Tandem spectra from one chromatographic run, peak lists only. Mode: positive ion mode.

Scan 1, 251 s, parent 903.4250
s, over 25%	471.191
m, 5 to 25%	472.193,301.095,263.079,903.429,245.069,473.196,283.085
w, up to 5%	455.224,209.047,453.181,469.258,241.073,467.216

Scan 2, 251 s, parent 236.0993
s, over 25%	236.098,227.061
m, 5 to 25%	125.095,83.087,97.102,169.064,189.114,171.033,98.105,126.100,209.044
w, up to 5%	201.047,151.042,191.112

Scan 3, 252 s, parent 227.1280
s, over 25%	227.130
m, 5 to 25%	125.097,176.099,151.141,189.108,161.045,95.087,97.096,179.065,109.099,153.125,170.097,170.139,99.076

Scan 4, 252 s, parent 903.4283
s, over 25%	471.190
m, 5 to 25%	472.197,301.099,473.198,263.083,455.222,903.428
w, up to 5%	319.106,245.071,899.516,900.532,467.253,477.209,283.083

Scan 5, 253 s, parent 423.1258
s, over 25%	423.125,285.022,421.229,139.112,156.008
m, 5 to 25%	287.013,268.119,405.263,83.050,218.096,320.167,211.095,273.218,405.226

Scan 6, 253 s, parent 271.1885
s, over 25%	271.189
m, 5 to 25%	99.081,127.048,173.078,167.033,167.085,253.210,83.088,225.152,250.118,255.166,101.092,201.127,243.058

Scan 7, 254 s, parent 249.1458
s, over 25%	249.147
m, 5 to 25%	140.064,189.036,201.083,193.164,224.042,97.066,127.072,173.167,200.105,238.297,174.073,177.052,191.023

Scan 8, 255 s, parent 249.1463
s, over 25%	249.146
m, 5 to 25%	247.130,219.093,155.106,122.061,176.108,77.060,231.096,169.118,189.077,192.007,115.109,133.103,123.085

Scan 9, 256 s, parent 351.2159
s, over 25%	351.212
m, 5 to 25%	349.197,333.215,119.090,198.127,163.075,139.054,240.119,303.684,181.055,202.063
w, up to 5%	249.050,163.105,179.034

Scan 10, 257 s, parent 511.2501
s, over 25%	511.253
m, 5 to 25%	509.270,509.311,508.291,509.236
w, up to 5%	221.117,261.130,491.311,209.153,147.119,475.995,209.115,229.078,151.039

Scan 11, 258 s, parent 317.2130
s, over 25%	317.209
m, 5 to 25%	197.136,253.192,271.209,261.154,213.081,233.125,169.132,177.090,299.192,115.156,123.123,183.108,263.199

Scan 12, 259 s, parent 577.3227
s, over 25%	575.320
m, 5 to 25%	227.119,575.383,307.149,539.284,293.172,561.372,517.270,183.109,435.238,207.136,163.111,281.134,504.338

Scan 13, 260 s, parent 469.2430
s, over 25%	467.223,469.240,467.257
m, 5 to 25%	466.267,165.093,251.162,467.172,368.157,127.106,99.046,335.186,377.060,431.274,333.141

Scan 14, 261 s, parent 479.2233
s, over 25%	479.224,477.288,477.242
m, 5 to 25%	127.074,476.264,155.108,461.317,221.100,89.059,476.745,189.124,117.094,99.047,256.001

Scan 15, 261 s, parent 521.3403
s, over 25%	521.340,519.320
m, 5 to 25%	518.285,141.090,167.104,209.153,153.089,175.107,363.223,457.317,130.079,164.053,365.158,335.225

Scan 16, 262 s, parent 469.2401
s, over 25%	469.242
m, 5 to 25%	467.247,467.297,453.240,259.145,449.292,451.314,466.243,435.281,451.268,453.300
w, up to 5%	123.040,215.059,237.149

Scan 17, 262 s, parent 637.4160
s, over 25%	635.376,637.414
m, 5 to 25%	634.353,227.131,617.361,159.115,321.173,393.231,451.264,213.103,163.074,435.232,151.104,241.080

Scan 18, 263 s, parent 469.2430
s, over 25%	469.244,467.262,467.228
m, 5 to 25%	466.257,183.106,433.295,137.091,123.042,436.291,267.151,147.119,149.096,243.136,99.042

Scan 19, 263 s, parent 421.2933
s, over 25%	421.290,419.243,419.277
m, 5 to 25%	401.215,125.095,123.038,361.235,251.088,403.303,404.233,419.163,159.114,127.078,401.260

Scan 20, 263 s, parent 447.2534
s, over 25%	133.064,445.251,445.212,297.137
m, 5 to 25%	145.105,183.106,282.141,279.123,333.173,411.228,203.112,259.155,429.244,253.144

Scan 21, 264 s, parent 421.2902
s, over 25%	419.240,421.293
m, 5 to 25%	123.040,419.157,149.097,369.204,177.129,321.924,233.112,123.078,135.082,261.145,404.310,193.154

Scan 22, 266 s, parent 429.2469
s, over 25%	429.252
m, 5 to 25%	411.236,427.241,413.253,153.127,241.145,350.276,427.180,243.178,127.112,139.074,227.130,125.101,329.098

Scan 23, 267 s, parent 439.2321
s, over 25%	439.230
m, 5 to 25%	437.278,436.275,205.119,285.025,294.115
w, up to 5%	246.148,312.126,108.046,125.097,414.171,298.117,123.040,176.073

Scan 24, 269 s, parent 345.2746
s, over 25%	226.216,345.276
m, 5 to 25%	227.223,223.130,309.217,189.113
w, up to 5%	210.149,181.054,125.093,111.046,221.076,118.088,174.061,245.013

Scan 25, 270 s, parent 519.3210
s, over 25%	519.321,517.308
m, 5 to 25%	501.299,461.306,483.297,516.351,367.254,505.273,227.116,503.316,277.126,147.119,181.131,407.240

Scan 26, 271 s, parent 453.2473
s, over 25%	453.249,451.263
m, 5 to 25%	209.118,265.113,245.069,111.082,207.077,125.099,183.104,285.017,121.061,149.102,225.185,282.109

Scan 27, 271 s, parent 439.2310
s, over 25%	439.228
m, 5 to 25%	437.287,437.248,139.110,436.272,268.108,423.129,238.101,157.074,294.107,290.182,261.136,149.086,197.015

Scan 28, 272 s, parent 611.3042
s, over 25%	611.309,609.325,608.343
m, 5 to 25%	573.266,293.171,408.327,153.090,283.158,409.216,591.385,405.190,502.562,133.099,165.090

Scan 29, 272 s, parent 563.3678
s, over 25%	563.361,561.342
m, 5 to 25%	213.113,561.306,525.272,387.198,560.325,401.221,543.339,561.268,93.071,227.125,179.108,214.119

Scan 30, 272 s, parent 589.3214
s, over 25%	245.137,587.346,333.172,387.254,275.053,569.341,388.253,126.102,221.111,225.128,571.381,209.116,227.130,299.153

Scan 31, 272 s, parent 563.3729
s, over 25%	563.368,561.338
m, 5 to 25%	227.126,543.285,233.150,387.200,199.090,560.312,445.249,525.271,245.137,447.274,547.291,371.141

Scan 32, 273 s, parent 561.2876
s, over 25%	559.322,231.125,559.277,227.132,525.273,523.299,543.283,541.315,213.131,335.185,337.165,547.384,353.197,259.091

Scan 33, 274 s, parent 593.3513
s, over 25%	593.356,591.350,591.314
m, 5 to 25%	321.164,590.323,191.090,363.211,421.232,80.014,205.121,449.219,127.076,211.145,412.197

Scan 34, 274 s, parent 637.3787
s, over 25%	637.378,635.369
m, 5 to 25%	634.367,493.283,563.286,411.242,484.248,125.059,329.169,411.025,634.319,369.224,367.237,435.227

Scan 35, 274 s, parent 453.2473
s, over 25%	453.246,451.271
m, 5 to 25%	451.229,451.167,252.162
w, up to 5%	335.070,435.267,159.106,433.257,189.120,219.138,299.152,82.074,133.093

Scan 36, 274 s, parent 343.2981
s, over 25%	240.232
m, 5 to 25%	226.217,241.238,341.201,341.267,99.076,222.096,288.111,305.183,137.050,275.151,199.048,240.174,186.236

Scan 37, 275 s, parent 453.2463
s, over 25%	453.245,451.262,451.226
m, 5 to 25%	155.108,209.112,285.010,227.127,80.058,351.212,163.155,294.162,258.039,161.074,392.678

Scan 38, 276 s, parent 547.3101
s, over 25%	227.135,373.228,529.301,545.292,545.347,355.216,195.106,245.142,387.204,107.087,544.340,163.110,214.122,511.281

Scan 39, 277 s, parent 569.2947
s, over 25%	569.292,567.314
m, 5 to 25%	566.376,566.335,381.193,567.251,171.145,251.123,409.182,125.095,245.138,139.112,227.123,151.076

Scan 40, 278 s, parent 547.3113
s, over 25%	545.339,227.126,401.216,387.231,189.113,530.299,157.083,544.329,529.299,245.142,387.214,545.277,359.211,511.287

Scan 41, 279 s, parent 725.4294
s, over 25%	725.430
m, 5 to 25%	723.438,723.384,722.422,157.098
w, up to 5%	184.061,389.226,415.227,232.124,292.179,185.080,401.195,368.261,223.067

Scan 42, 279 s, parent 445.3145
s, over 25%	445.312
m, 5 to 25%	443.270,133.066,409.264,127.116,370.050,425.245,233.111,244.139,271.154,322.147
w, up to 5%	258.117,141.094,249.103

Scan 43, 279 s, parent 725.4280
s, over 25%	725.428
m, 5 to 25%	722.378,723.441,723.288,184.074,721.418,373.197,723.381
w, up to 5%	167.112,707.454,533.280,95.087,594.352,193.120

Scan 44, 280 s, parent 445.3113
s, over 25%	445.313
m, 5 to 25%	107.086,443.280
w, up to 5%	413.232,213.130,173.076,143.104,156.994,338.198,426.251,443.190,240.211,97.101,175.097

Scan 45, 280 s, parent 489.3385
s, over 25%	489.338
m, 5 to 25%	487.319,259.142,469.237,109.067,455.279,379.291,453.268,101.066,313.225,455.323,99.045,275.113,294.169

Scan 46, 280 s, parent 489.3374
s, over 25%	489.338
m, 5 to 25%	487.266,171.125,435.237
w, up to 5%	167.107,133.098,328.139,487.204,391.250,182.122,451.371,471.264,486.339,470.301

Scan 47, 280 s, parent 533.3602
s, over 25%	533.359,531.294,515.325
m, 5 to 25%	345.226,335.185,184.071,125.097,373.217,516.309,111.083,518.323,385.223,149.098,375.208

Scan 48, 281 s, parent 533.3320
s, over 25%	531.289,515.327,184.075,373.223,387.239,531.354,516.325,518.316,359.249,245.147,181.081,345.223,357.226,369.226

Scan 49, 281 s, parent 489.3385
s, over 25%	489.335
m, 5 to 25%	487.240,487.322,107.083,487.293,183.104,121.099,473.308,486.234,326.167,200.115
w, up to 5%	281.042,289.141,381.215

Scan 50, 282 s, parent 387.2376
s, over 25%	387.234
m, 5 to 25%	385.253,385.292,163.075,367.246,219.025,248.072,183.113,299.713,378.223,120.087,273.109,83.088,185.071

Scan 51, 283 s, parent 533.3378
s, over 25%	531.285,184.077,189.112,515.316,531.350,513.286,387.244,518.330,345.211,516.326,261.140,245.127,259.169,373.211

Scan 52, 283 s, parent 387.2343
s, over 25%	387.234
m, 5 to 25%	99.077,385.209,385.260,385.285,107.085,260.138,201.135,353.279,186.119,165.123,171.123,193.123,111.071

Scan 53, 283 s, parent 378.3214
s, over 25%	378.324
m, 5 to 25%	286.275,341.191,210.133,177.109,132.101,376.213,131.979,121.100,231.130,243.129,267.003,315.277,242.228

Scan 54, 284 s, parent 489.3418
s, over 25%	489.342,317.173
m, 5 to 25%	487.327,469.318,159.065,305.171,209.077,247.170,193.142,263.096,473.306,487.238,469.255,209.164

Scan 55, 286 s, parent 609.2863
s, over 25%	609.288,607.334
m, 5 to 25%	606.389,588.341,227.123,345.183,153.095,423.199
w, up to 5%	379.184,450.230,83.047,125.096,295.230,595.316

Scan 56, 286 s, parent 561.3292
s, over 25%	561.336,559.322,227.128,543.319,383.292,245.139,387.238,401.219,231.121,125.097
m, 5 to 25%	369.227,558.317,213.117,355.209

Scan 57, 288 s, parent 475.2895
s, over 25%	475.291
m, 5 to 25%	151.116,473.249,245.081,473.290,159.117,199.073,81.071,251.113,341.203,211.125,133.096,181.096,316.316

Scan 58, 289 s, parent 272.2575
s, over 25%	272.261
m, 5 to 25%	254.247,270.201,104.071,137.125,261.073,157.099,226.087,225.182,95.087,149.097,195.097,216.030,123.123

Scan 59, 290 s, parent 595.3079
s, over 25%	595.312,593.330
m, 5 to 25%	409.216
w, up to 5%	209.077,575.350,435.198,557.314,245.137,592.326,125.097,281.136,409.266,411.231,155.106

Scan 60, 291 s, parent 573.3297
s, over 25%	555.325,171.101,571.320,571.296,125.097,413.215,387.257,227.129,227.185,553.335,556.315,385.231
m, 5 to 25%	245.145,295.187

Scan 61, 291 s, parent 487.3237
s, over 25%	487.323
m, 5 to 25%	485.294,439.267,485.248,123.118,389.238,469.332,151.067
w, up to 5%	159.119,471.233,253.200,290.187,485.184,167.137

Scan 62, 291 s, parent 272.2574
s, over 25%	123.116,149.062,79.056,100.074,202.092,104.070,253.145,193.161,199.109,109.098,145.060,172.090,213.157,246.072

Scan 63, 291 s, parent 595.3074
s, over 25%	595.313,593.327
m, 5 to 25%	575.356,592.322,575.280,125.097,435.196,209.079
w, up to 5%	175.137,233.173,409.228,547.368,275.196,489.208

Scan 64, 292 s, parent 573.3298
s, over 25%	570.336,555.314,571.337,571.294,385.218,556.317,413.220,227.126,557.360,123.082,553.392,553.356,519.328,404.222

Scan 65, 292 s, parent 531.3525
s, over 25%	531.348
m, 5 to 25%	184.072,529.279,345.203,235.100,233.080,104.109,127.110,133.091,508.515,433.254,529.364,249.157,192.150

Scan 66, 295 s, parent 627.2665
s, over 25%	624.306,627.268,625.309
m, 5 to 25%	624.033,623.304,227.125,212.238,438.216,457.173,542.012,607.354,437.216,436.197,439.171

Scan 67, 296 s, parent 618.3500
s, over 25%	540.010,393.971,413.972,477.992,558.017,331.953,615.352,245.934,311.950,287.954
m, 5 to 25%	269.938,455.983,246.922,248.912

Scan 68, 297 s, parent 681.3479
s, over 25%	681.343,679.388,679.322
m, 5 to 25%	677.395,227.128,495.195,678.324,264.184,493.241,193.083,245.075,211.090,679.263,646.442

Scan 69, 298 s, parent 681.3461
s, over 25%	681.346,679.335,679.394,678.410
m, 5 to 25%	249.150,301.093,283.117,397.224,207.136,661.413,349.168,411.329,142.092,299.171

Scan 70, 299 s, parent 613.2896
s, over 25%	613.289,611.328
m, 5 to 25%	227.135,245.070,301.090,425.173,426.194,597.322,610.345,159.116,541.344,235.090,425.200,593.346

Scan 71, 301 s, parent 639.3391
s, over 25%	639.333,637.331
m, 5 to 25%	637.387,437.209,636.329,619.383,636.378,545.284,453.241,227.125,267.159,415.238,450.213,163.113

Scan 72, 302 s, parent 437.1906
s, over 25%	437.194
m, 5 to 25%	435.269,432.177,434.802,135.087
w, up to 5%	421.298,251.176,119.086,164.114,273.723,300.176,417.233,177.138,181.129

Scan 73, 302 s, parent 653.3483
s, over 25%	653.354,651.344
m, 5 to 25%	651.396,227.129,127.083,493.241,97.102,277.155,369.212,631.343,228.127,335.180,167.079,463.306

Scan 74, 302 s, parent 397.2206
s, over 25%	397.223
m, 5 to 25%	377.268,183.175,177.092,223.131,379.327,361.243,133.090,184.182,121.101,125.095,378.278,221.102,231.175

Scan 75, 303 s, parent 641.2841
s, over 25%	641.286
m, 5 to 25%	453.180,639.340,263.079,227.130,471.198,209.050,245.082,121.101,625.315,227.058,455.231,89.060,455.191

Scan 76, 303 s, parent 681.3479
s, over 25%	681.346
m, 5 to 25%	679.448,493.238,679.407,679.346,267.122,678.391,267.153,678.481,641.273,438.204,661.443,661.383,294.238

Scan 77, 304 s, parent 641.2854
s, over 25%	641.283,453.180,227.126
m, 5 to 25%	245.068,639.350,471.189,263.078,454.183,165.021,401.216,607.315,109.063,401.189,397.137

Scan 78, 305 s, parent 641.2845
s, over 25%	641.284,227.128,453.183,263.079,227.060
m, 5 to 25%	639.329,639.373,638.342,638.420,455.184,471.191,625.326,343.127,171.099

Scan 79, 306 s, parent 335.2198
s, over 25%	335.216
m, 5 to 25%	287.203,333.205,333.173,251.149,319.226,96.089,307.164,315.144,177.086,197.045,251.093,145.112,163.126

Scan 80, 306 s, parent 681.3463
s, over 25%	681.345,679.460
m, 5 to 25%	493.239,679.351,437.219,678.385,409.219
w, up to 5%	191.111,360.270,125.100,257.073,267.121,363.189,563.050

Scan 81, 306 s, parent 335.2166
s, over 25%	335.220
m, 5 to 25%	333.236,333.167,255.102,260.030,186.092,333.200,175.110,217.155,299.185,157.103,237.035,187.105,193.120

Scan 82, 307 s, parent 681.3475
s, over 25%	681.347,679.458
m, 5 to 25%	493.248,211.096,679.328,678.412
w, up to 5%	227.128,494.256,171.107,678.467,447.334,320.185,437.220,249.147

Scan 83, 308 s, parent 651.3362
s, over 25%	651.336,649.366,649.326
m, 5 to 25%	649.459,249.151,502.313,167.108,347.158,393.217,648.359,642.777,409.240,349.199,163.114

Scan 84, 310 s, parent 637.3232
s, over 25%	637.323,635.391,634.362
m, 5 to 25%	635.330,227.129,135.121,333.193,121.064,331.045,165.111,368.213,595.368,173.101,209.117

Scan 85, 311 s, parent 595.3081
s, over 25%	595.306,593.332
m, 5 to 25%	592.324,407.205,227.125,406.205,294.120,171.101,125.095,377.189,289.181,579.327,437.220,111.070

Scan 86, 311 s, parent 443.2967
s, over 25%	443.297
m, 5 to 25%	203.070,237.131,229.135,269.139,441.296,91.057,175.100,137.061,153.092,237.221,245.061,433.254,423.279

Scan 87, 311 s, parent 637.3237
s, over 25%	637.321,635.370
m, 5 to 25%	634.389,253.140,335.179,343.130,488.224,451.231,293.213,407.197,211.072,223.168,338.277,565.339

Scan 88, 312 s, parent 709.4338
s, over 25%	709.432
m, 5 to 25%	707.372,707.455,707.336,199.158,252.140,139.075,111.080,227.139,519.300,477.254,564.219,685.116,133.102

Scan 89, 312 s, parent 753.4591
s, over 25%	753.457,751.416,751.491
m, 5 to 25%	751.340,634.338,391.232,449.244,409.216,749.437,750.423,749.401,415.244,227.127,467.304

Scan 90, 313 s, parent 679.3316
s, over 25%	679.330,677.373
m, 5 to 25%	677.424,677.323,227.130,365.198,369.238,109.100,263.082,207.100,223.139,585.375,184.075,527.383

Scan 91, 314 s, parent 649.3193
s, over 25%	649.318
m, 5 to 25%	647.413,646.419,647.326,95.086,475.236,461.216,105.050,219.173,414.243,235.133,477.240,232.138,425.162
